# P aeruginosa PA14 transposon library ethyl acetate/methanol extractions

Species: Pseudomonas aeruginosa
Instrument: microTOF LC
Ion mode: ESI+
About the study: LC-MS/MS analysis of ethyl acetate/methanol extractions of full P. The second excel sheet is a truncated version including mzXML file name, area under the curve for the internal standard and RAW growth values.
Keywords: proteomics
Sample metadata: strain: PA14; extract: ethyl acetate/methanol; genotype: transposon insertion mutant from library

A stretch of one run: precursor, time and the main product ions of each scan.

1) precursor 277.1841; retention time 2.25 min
mz,Abund
70.066,19.6
71.073,6.0
72.085,5.6
82.979,5.4
84.046,8.6
86.099,24.9
98.063,10.9
99.065,6.3
114.057,7.0
120.081,8.2
130.053,28.4
137.077,6.8
138.060,5.3
147.077,21.0
153.130,5.3
155.083,7.5
155.154,5.3
161.036,6.1
167.151,5.8
169.135,61.5
170.139,8.1
181.128,5.3
183.150,100.0
194.135,6.8
195.107,9.6
196.120,5.8
204.090,6.3
209.156,8.1
211.146,54.0
215.135,5.3
220.156,5.3
226.159,6.1
227.102,18.7
243.110,6.3
244.126,12.4
264.212,20.7

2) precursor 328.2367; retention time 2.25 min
mz,Abund
70.066,36.9
84.080,5.0
86.095,31.0
96.043,5.9
98.058,5.5
116.074,4.4
120.086,6.2
122.089,5.1
134.097,5.7
137.006,4.6
146.043,5.9
147.061,5.1
166.065,6.6
167.127,5.5
169.129,15.2
173.053,6.4
180.117,5.0
183.159,8.4
185.164,10.1
188.099,7.0
190.037,7.2
211.143,4.6
212.154,6.2
213.120,6.2
215.139,100.0
216.145,10.3
221.103,5.5
227.114,10.1
229.160,69.7
230.158,23.1
231.079,5.3
231.156,5.3
233.995,5.9
253.170,6.1
254.165,4.8
301.129,5.3

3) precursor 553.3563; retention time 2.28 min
mz,Abund
147.078,12.0
183.151,10.4
211.146,18.4
227.103,5.4
244.133,100.0
245.133,8.3
310.213,4.0

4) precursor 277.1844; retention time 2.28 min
mz,Abund
70.065,44.7
84.045,11.3
85.050,5.3
86.095,12.5
87.104,7.6
98.060,4.3
102.056,6.6
115.089,8.1
124.097,4.3
126.062,5.9
130.050,16.5
131.054,5.5
137.072,6.0
147.075,29.1
151.120,8.3
167.154,5.6
169.132,33.5
181.136,6.9
183.062,6.2
183.150,100.0
184.150,11.2
194.124,8.3
197.127,4.1
209.165,5.2
211.147,53.4
212.146,19.8
227.107,14.1
228.100,11.6
228.836,4.5
244.128,22.4
264.204,8.5

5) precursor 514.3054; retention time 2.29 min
mz,Abund
70.065,9.6
127.088,13.7
132.104,6.1
141.068,6.0
155.082,28.3
159.078,4.1
169.132,17.9
183.149,4.3
187.073,11.3
197.130,30.5
209.100,4.7
211.139,5.2
215.134,4.8
229.157,11.2
236.137,4.9
243.132,29.0
244.133,6.4
254.151,17.8
256.130,20.7
261.144,10.4
266.115,5.4
284.127,58.9
285.129,9.6
296.150,4.2
302.134,17.2
303.134,4.2
318.169,11.7
351.206,5.5
355.185,7.1
369.209,4.9
383.193,11.9
397.207,21.5
401.197,7.3
415.218,100.0
416.220,12.6
452.688,4.2

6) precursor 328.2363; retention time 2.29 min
mz,Abund
69.067,4.7
70.063,6.5
86.094,18.4
98.057,6.8
116.070,6.1
122.033,5.9
129.096,4.7
137.132,5.0
147.022,4.7
148.083,7.0
157.137,5.8
163.024,4.5
169.134,8.6
172.047,8.1
173.053,4.9
183.146,10.3
185.162,8.1
190.038,8.3
195.067,5.9
197.158,4.9
198.088,5.8
208.115,5.0
209.100,6.1
211.133,5.4
214.100,8.5
215.140,100.0
217.136,5.4
221.093,7.6
229.154,25.2
230.154,6.7
238.107,4.7
259.106,4.7
275.179,6.3
278.190,5.0
321.184,4.9
322.120,5.4

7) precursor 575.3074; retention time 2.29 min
mz,Abund
70.066,14.0
120.082,38.5
176.074,8.2
195.117,7.1
198.126,7.8
211.147,6.3
213.125,4.4
215.144,5.1
216.097,10.0
217.133,61.3
218.143,11.0
226.122,20.9
227.093,4.1
234.110,17.5
243.096,4.0
244.130,15.5
245.130,55.4
246.135,6.2
314.138,8.8
323.173,10.0
331.160,34.6
332.170,4.9
350.205,4.2
365.679,4.5
428.212,100.0
429.220,25.6
430.227,10.8
451.278,4.2
465.676,4.7
470.232,5.3
530.279,6.1
575.306,26.5

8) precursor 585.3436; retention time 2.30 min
mz,Abund
70.064,16.1
86.096,21.8
101.067,27.9
115.087,29.7
136.074,10.8
170.097,15.2
183.131,19.0
184.143,10.8
197.093,11.1
198.125,30.4
199.108,16.1
201.123,11.1
211.149,25.3
212.096,16.1
215.106,10.8
226.117,91.2
227.107,24.0
229.124,40.2
230.111,13.9
243.143,16.1
244.129,23.1
270.180,14.6
296.150,12.7
327.156,11.4
339.201,24.4
344.179,42.4
347.103,16.1
355.162,53.2
357.178,27.5
367.058,11.7
373.263,12.0
375.181,16.5
384.191,17.1
468.313,15.5
472.236,100.0
473.247,37.0

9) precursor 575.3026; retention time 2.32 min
mz,Abund
70.066,5.5
101.072,5.2
120.084,15.9
126.060,4.3
195.115,5.2
198.124,7.2
216.100,10.3
217.133,56.4
218.139,6.1
226.122,27.3
227.123,4.9
234.110,9.1
245.130,52.1
247.133,5.9
314.136,7.2
323.167,6.9
331.164,48.6
342.175,5.7
428.212,100.0
429.219,6.7

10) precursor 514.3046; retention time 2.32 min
mz,Abund
111.970,7.8
127.088,8.3
132.107,9.1
141.063,10.3
155.084,43.9
156.081,7.9
159.078,23.0
169.134,31.1
173.095,13.6
183.146,8.6
186.093,8.4
187.075,14.7
197.130,12.4
212.142,7.0
213.119,7.1
215.144,10.3
226.122,14.2
229.153,34.1
233.165,18.2
243.132,40.6
254.152,13.7
256.135,31.4
261.150,12.1
266.137,8.1
284.124,100.0
302.135,9.1
318.160,15.7
350.257,10.8
355.196,7.5
358.195,8.4
368.195,6.5
383.198,8.8
397.206,22.9
415.220,70.5
416.230,17.2
455.758,6.5

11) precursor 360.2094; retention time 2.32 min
mz,Abund
70.067,17.9
104.057,5.9
116.075,5.8
120.083,9.8
183.149,10.8
201.108,5.5
229.156,100.0
230.154,12.6

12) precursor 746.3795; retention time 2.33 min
mz,Abund
70.061,4.2
147.110,11.8
167.082,9.6
169.068,4.0
195.077,6.5
217.134,57.0
218.138,6.5
226.157,14.5
227.134,4.1
244.168,100.0
245.140,14.4
259.078,35.2
271.155,5.6
276.132,4.3
328.141,8.9
356.131,6.9
373.226,6.0
411.203,7.9
412.228,4.8
439.197,4.2
475.204,10.4
476.205,4.3
488.286,13.1
604.300,5.9
682.357,39.0
683.377,5.7
684.376,7.9

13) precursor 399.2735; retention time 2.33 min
mz,Abund
70.066,20.6
120.083,7.0
122.061,4.8
129.103,4.0
143.121,16.0
155.096,4.0
156.076,4.5
171.117,5.8
174.094,4.2
177.073,4.4
183.150,8.4
187.147,5.0
197.094,4.2
214.163,5.5
229.158,100.0
230.160,12.8
237.134,4.8
244.160,4.0
254.144,4.8
257.151,4.5
258.102,4.0
266.124,6.9
285.154,4.2
289.204,4.7
302.114,4.2
328.126,4.7
343.195,4.0
365.180,5.1
369.211,4.7

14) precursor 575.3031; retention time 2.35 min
mz,Abund
70.067,4.1
98.062,4.6
101.071,5.2
120.082,33.2
126.053,5.5
127.086,5.8
167.118,5.8
171.083,5.5
181.067,4.5
195.116,8.5
198.128,11.2
203.084,4.9
213.100,5.1
216.099,22.2
217.132,60.7
218.139,13.9
226.121,25.9
227.116,5.2
230.117,6.8
234.114,9.5
244.130,5.5
245.128,37.0
246.134,5.3
305.165,5.0
314.141,9.0
323.173,12.1
331.162,68.8
332.157,5.8
341.179,10.9
342.186,10.6
343.201,4.1
428.216,100.0
429.215,30.2
443.259,4.4
470.233,6.4
471.237,4.2

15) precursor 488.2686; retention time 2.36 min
mz,Abund
70.065,12.8
86.096,4.7
98.065,5.7
120.082,23.6
130.051,4.1
147.079,24.5
183.153,11.5
211.147,5.7
217.135,45.9
218.141,9.3
227.111,4.9
229.147,4.3
233.132,7.2
244.130,100.0
245.130,30.2
246.135,6.0
261.121,8.6
263.144,4.2
324.160,10.5
341.185,69.9
342.188,14.8

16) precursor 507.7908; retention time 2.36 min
mz,Abund
110.072,33.0
155.098,60.5
166.090,13.9
181.099,31.3
182.110,23.8
185.091,13.6
187.069,14.3
191.084,29.6
199.119,23.1
208.109,19.7
213.120,32.0
215.142,38.1
217.118,100.0
218.127,20.1
227.116,18.4
235.127,15.0
237.118,23.1
238.137,15.0
247.116,15.6
249.099,15.0
262.246,13.3
266.130,85.0
273.164,15.6
312.195,35.4
314.172,69.0
315.171,28.6
327.165,21.8
328.175,33.0
328.681,21.4
345.162,23.5
346.153,38.1
363.170,31.0
474.216,37.7
476.256,14.3
491.241,21.8
492.239,16.3

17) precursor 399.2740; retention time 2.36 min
mz,Abund
70.067,9.5
72.081,7.5
84.074,5.0
110.069,6.2
116.070,5.4
138.089,4.4
143.123,13.5
170.064,9.9
183.147,19.4
185.130,8.2
211.119,5.9
213.123,6.6
217.112,4.1
229.156,100.0
230.158,12.3
251.109,7.8
267.136,5.1
268.127,4.6
388.162,4.2

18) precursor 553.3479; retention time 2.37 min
mz,Abund
70.068,19.9
86.095,11.4
133.065,12.4
136.080,13.7
167.077,15.9
169.135,7.9
183.151,33.4
184.114,10.3
197.133,9.8
211.146,45.2
212.108,20.4
213.113,28.0
225.124,7.1
228.134,13.0
229.156,55.9
230.117,100.0
231.107,6.9
239.136,7.1
244.133,37.3
245.118,76.4
246.116,10.7
261.124,12.0
278.084,6.6
309.165,15.9
310.198,9.8
322.190,7.1
325.191,15.4
326.212,9.2
329.184,6.9
342.240,9.4
343.203,6.8
345.170,7.5
355.069,6.9
375.212,6.9
440.249,20.3
514.151,8.1

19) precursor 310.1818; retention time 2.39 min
mz,Abund
70.066,15.6
84.081,26.7
98.059,8.0
104.055,24.5
111.088,8.7
114.023,5.0
120.086,28.5
124.126,6.6
129.105,12.7
130.087,31.8
131.088,6.8
147.115,69.3
148.119,7.1
149.023,9.0
154.068,8.3
159.085,8.3
160.075,7.3
164.100,6.1
181.100,13.9
200.157,5.2
203.117,16.0
209.128,5.2
211.096,16.7
217.137,61.6
218.143,13.2
226.155,26.9
227.130,9.7
228.095,7.8
244.164,100.0
245.157,24.3
256.130,5.7
272.206,7.3
289.151,6.4
300.172,29.5
301.170,8.5
308.099,6.1

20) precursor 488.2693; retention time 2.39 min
mz,Abund
70.064,6.5
84.080,4.2
116.073,9.5
120.083,40.2
121.084,7.3
130.046,4.5
131.051,4.5
136.076,12.3
137.080,9.2
147.077,26.4
178.104,5.2
183.149,8.1
195.108,10.5
211.143,23.7
213.097,7.7
217.136,46.1
218.140,12.1
233.130,6.1
234.141,6.1
244.131,100.0
245.126,38.4
246.138,4.2
247.129,4.1
261.125,9.3
279.131,9.6
323.183,4.6
324.156,6.4
325.160,5.1
330.208,4.2
341.185,76.2
342.186,10.7
373.202,7.0
374.201,7.1
376.200,4.4
393.225,5.7
463.795,4.2

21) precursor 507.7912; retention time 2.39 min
mz,Abund
70.067,17.3
110.072,19.5
145.066,14.4
155.094,16.2
181.092,38.6
198.106,14.4
207.124,20.2
213.122,27.1
217.121,100.0
218.108,20.2
229.150,19.1
235.120,20.9
237.121,23.1
244.162,22.4
245.112,16.6
250.103,19.5
255.118,15.9
263.149,20.2
266.120,32.9
295.145,16.6
296.181,15.5
300.142,28.5
314.169,49.5
326.150,14.1
327.156,19.5
328.170,19.9
337.200,22.4
345.171,32.9
346.159,42.6
363.180,35.7
382.220,18.4
392.159,17.0
448.275,16.6
473.226,32.9
474.207,26.0
491.241,16.6

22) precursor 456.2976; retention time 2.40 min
mz,Abund
86.093,8.4
101.071,19.5
115.093,11.1
132.104,19.3
145.074,8.9
157.092,8.9
167.077,10.6
169.138,40.0
173.112,8.1
183.150,12.6
196.152,11.9
197.130,83.9
198.128,47.9
199.131,22.0
210.088,8.1
213.120,8.6
214.154,9.4
217.140,8.9
218.137,10.1
226.119,100.0
227.113,8.1
233.131,9.9
242.153,63.5
243.138,49.4
244.142,18.8
245.138,24.2
247.128,8.4
260.158,45.4
263.140,9.1
320.328,10.4
325.189,12.1
340.189,49.4
357.219,67.9
358.217,27.7
360.190,12.3
371.333,9.1

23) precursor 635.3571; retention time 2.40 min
mz,Abund
70.066,21.0
86.098,10.3
136.015,5.1
147.079,6.9
166.123,5.8
181.096,14.0
195.115,5.4
201.087,5.1
203.121,5.4
217.123,29.6
218.131,6.1
227.107,6.7
229.158,18.0
238.039,5.2
244.131,32.4
266.162,5.9
267.115,11.2
273.124,5.2
277.097,5.7
294.185,5.8
296.167,15.4
314.173,100.0
315.173,11.9
328.167,5.1
341.186,35.4
361.204,6.8
379.272,5.4
391.238,7.4
392.170,8.2
420.228,5.1
427.244,7.9
440.285,5.7
456.262,5.2
464.399,6.4
476.273,5.7
573.845,5.9

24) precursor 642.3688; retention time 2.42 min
mz,Abund
70.066,5.7
115.092,9.9
129.067,4.3
143.117,6.6
171.113,4.1
198.122,21.9
212.107,5.9
213.090,9.1
226.119,100.0
227.124,9.3
229.134,6.4
230.113,7.2
240.098,12.7
241.087,9.1
244.129,6.0
256.148,4.0
258.109,7.6
259.117,4.8
263.144,4.0
314.171,4.7
337.153,4.3
338.143,4.1
341.177,7.0
355.164,64.3
356.163,7.5
357.177,11.1
358.174,5.5
373.183,7.9
375.182,10.0
455.215,17.3
456.222,9.8
472.241,85.5
473.249,17.7
525.267,10.4
527.298,4.1

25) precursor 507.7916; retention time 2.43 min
mz,Abund
153.100,13.8
181.097,28.3
183.148,13.8
208.110,18.3
213.123,11.7
215.144,16.6
217.122,100.0
218.130,12.6
227.127,9.6
235.115,13.1
237.115,10.3
238.132,13.8
244.164,11.2
245.116,13.1
246.115,10.8
255.144,12.4
266.127,14.8
279.145,15.0
296.167,10.3
300.155,11.7
314.172,33.3
315.168,23.7
318.153,11.0
322.174,10.5
328.175,30.2
337.188,15.0
345.176,12.6
346.157,16.9
363.179,21.8
400.757,9.8
443.225,17.3
446.221,17.3
474.208,33.0
475.214,13.4
476.237,12.4
491.239,10.5

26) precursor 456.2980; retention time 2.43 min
mz,Abund
70.065,19.7
72.081,10.8
86.096,5.8
101.073,7.4
110.076,6.3
115.085,9.9
132.104,17.8
156.092,6.5
169.132,27.7
173.086,5.8
197.126,37.3
198.122,52.7
199.133,6.2
213.129,7.9
215.144,6.3
225.091,8.1
226.120,90.6
227.120,13.9
228.113,6.0
242.152,68.3
243.137,35.4
244.153,12.2
245.131,7.7
247.131,6.7
260.158,15.8
261.158,9.4
263.138,11.6
264.148,6.3
277.043,6.5
307.179,8.7
325.186,13.0
334.758,6.3
340.188,36.3
357.214,100.0
358.224,16.1
360.197,15.8

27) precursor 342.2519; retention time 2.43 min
mz,Abund
70.066,16.5
86.096,10.6
87.098,6.2
95.046,6.0
114.097,5.0
120.083,9.6
131.015,6.3
155.086,5.3
156.164,4.8
166.081,4.8
168.059,5.0
183.152,11.2
184.012,4.1
185.103,4.3
193.149,5.3
195.112,4.5
199.184,9.3
205.111,5.0
209.128,5.8
213.101,7.4
229.156,100.0
230.159,20.8
236.125,4.3
249.099,5.1
276.174,4.8
286.156,5.5
322.121,5.0
324.115,4.1
326.161,4.1

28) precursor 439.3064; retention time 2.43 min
mz,Abund
86.097,16.3
98.103,6.2
116.073,18.3
120.083,6.0
126.054,5.4
167.123,6.9
169.093,6.6
183.150,100.0
184.155,9.4
189.114,5.6
193.114,6.4
194.125,5.6
195.116,8.2
204.089,5.1
211.146,66.8
213.134,6.6
226.154,6.9
228.191,4.7
229.160,99.6
230.146,5.4
241.118,7.9
242.077,4.7
245.171,6.9
246.123,5.4
253.190,5.6
259.076,5.1
276.185,6.6
279.052,6.0
281.111,5.6
286.134,4.7
316.223,7.5
326.209,84.7
327.204,4.9
357.234,5.4
360.179,6.4
363.246,6.0

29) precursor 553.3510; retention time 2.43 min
mz,Abund
70.065,13.0
126.054,4.1
163.072,4.5
167.081,6.3
167.159,5.8
183.150,31.1
184.109,11.1
194.072,4.1
211.149,16.5
212.107,26.7
213.103,8.6
227.168,7.0
228.128,4.8
229.156,100.0
230.118,20.2
231.102,5.9
239.141,4.9
241.087,4.2
244.132,16.9
245.119,22.0
263.144,4.0
264.142,5.2
267.132,4.7
307.177,6.6
308.158,9.7
309.144,12.8
325.186,13.4
326.181,7.3
343.195,15.9
423.228,6.0
440.247,10.8
441.265,4.0
466.516,4.3
536.323,4.0

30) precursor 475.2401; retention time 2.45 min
mz,Abund
70.066,10.2
171.077,31.3
183.151,6.0
219.082,13.5
229.156,100.0
230.156,8.5

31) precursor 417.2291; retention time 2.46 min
mz,Abund
70.064,7.3
116.076,6.6
120.082,14.2
127.089,45.6
133.073,4.1
154.926,4.1
155.084,100.0
156.084,9.2
202.108,9.2
216.128,20.4
217.132,7.1
229.155,7.1
239.102,4.6
242.137,4.6
244.165,10.5
256.150,5.3
263.144,7.8
302.145,4.7
324.666,4.9

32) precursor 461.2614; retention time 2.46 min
mz,Abund
113.072,4.0
157.099,28.2
169.135,10.8
205.102,23.9
206.103,4.6
229.157,100.0
230.160,6.7
263.143,18.1
264.145,4.2
360.192,15.1
361.196,5.6

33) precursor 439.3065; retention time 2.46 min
mz,Abund
70.065,17.1
83.060,4.8
85.088,5.3
86.096,14.9
98.062,8.7
116.073,11.5
117.078,6.0
126.056,5.0
129.104,5.2
130.061,5.3
162.097,4.5
173.129,5.2
174.061,5.0
183.151,76.9
184.152,13.4
195.112,8.6
197.161,5.0
211.145,76.3
212.140,9.0
213.124,10.7
215.135,11.1
228.114,7.1
229.157,100.0
230.157,10.5
234.102,5.2
241.077,5.3
242.137,4.7
252.137,5.0
267.088,6.6
285.251,7.1
291.203,5.5
298.128,6.0
308.199,4.7
326.210,71.9
327.210,16.1
344.141,5.5

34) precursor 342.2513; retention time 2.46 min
mz,Abund
70.067,27.6
86.093,6.9
111.061,4.2
116.073,9.3
118.080,8.9
144.100,4.8
147.084,8.9
151.077,5.8
152.010,5.4
155.091,4.8
167.151,6.2
173.026,6.2
183.149,10.7
185.086,5.6
186.059,7.1
205.120,4.2
210.079,4.2
211.157,5.0
214.075,4.4
227.133,4.6
229.158,100.0
230.158,15.5
231.166,5.8
235.114,5.0
248.115,7.9
266.120,4.6
274.113,5.4
275.137,7.3
280.246,9.9
300.101,5.8
302.192,4.4
313.171,5.4
316.065,5.4

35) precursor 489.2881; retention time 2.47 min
mz,Abund
70.065,23.6
116.074,31.3
120.083,7.7
130.090,4.4
136.076,49.8
137.077,8.7
147.049,5.7
156.156,4.4
169.135,5.7
175.071,4.3
183.151,76.0
185.168,6.8
188.072,4.2
199.109,6.1
201.135,7.2
211.145,100.0
212.154,7.0
217.142,5.8
233.131,96.8
234.136,18.3
237.072,4.3
245.130,38.8
246.139,5.2
261.125,83.8
262.130,11.9
263.142,27.3
279.139,51.3
280.143,10.3
326.207,5.5
330.191,6.2
374.203,12.2
374.336,4.5
375.202,4.4
376.181,12.6
377.188,6.5
391.210,6.2

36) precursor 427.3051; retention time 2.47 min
mz,Abund
86.097,6.8
98.059,5.1
169.133,26.3
173.129,4.0
183.151,30.1
184.160,4.5
185.169,10.3
186.163,5.7
197.129,12.8
211.145,27.6
215.142,100.0
216.143,7.6
229.155,11.7
244.140,4.5
310.213,6.2

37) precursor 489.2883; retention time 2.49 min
mz,Abund
70.066,11.0
86.096,12.2
98.061,6.8
116.074,15.0
136.076,34.4
137.082,10.5
147.053,4.9
183.151,67.4
211.145,94.9
212.146,7.1
229.151,5.1
233.132,100.0
234.130,14.1
245.131,9.2
261.124,83.4
262.123,7.2
263.140,21.2
279.135,42.8
280.140,9.6
374.205,15.4
375.203,6.5
376.187,15.5

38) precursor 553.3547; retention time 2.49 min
mz,Abund
70.066,5.3
167.083,9.9
183.151,13.9
184.113,6.8
195.078,5.3
211.146,15.7
212.105,45.0
229.158,100.0
230.160,12.0
239.142,5.5
267.137,6.8
308.166,7.4
309.146,14.4
325.190,20.9
326.181,6.4
343.200,13.0
344.200,4.2
440.253,17.5
441.254,4.1

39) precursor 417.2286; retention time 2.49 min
mz,Abund
70.065,6.1
116.070,8.0
120.083,14.8
127.088,58.2
128.089,11.7
155.083,100.0
217.135,16.3
226.164,5.0
229.158,4.9
245.139,7.7
248.115,5.4
251.146,5.6
263.142,11.6
274.158,8.6

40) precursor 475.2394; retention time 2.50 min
mz,Abund
153.067,9.3
171.076,18.3
183.152,12.5
184.150,4.7
219.081,19.1
229.156,100.0
230.158,15.4
247.078,6.3
264.138,8.5
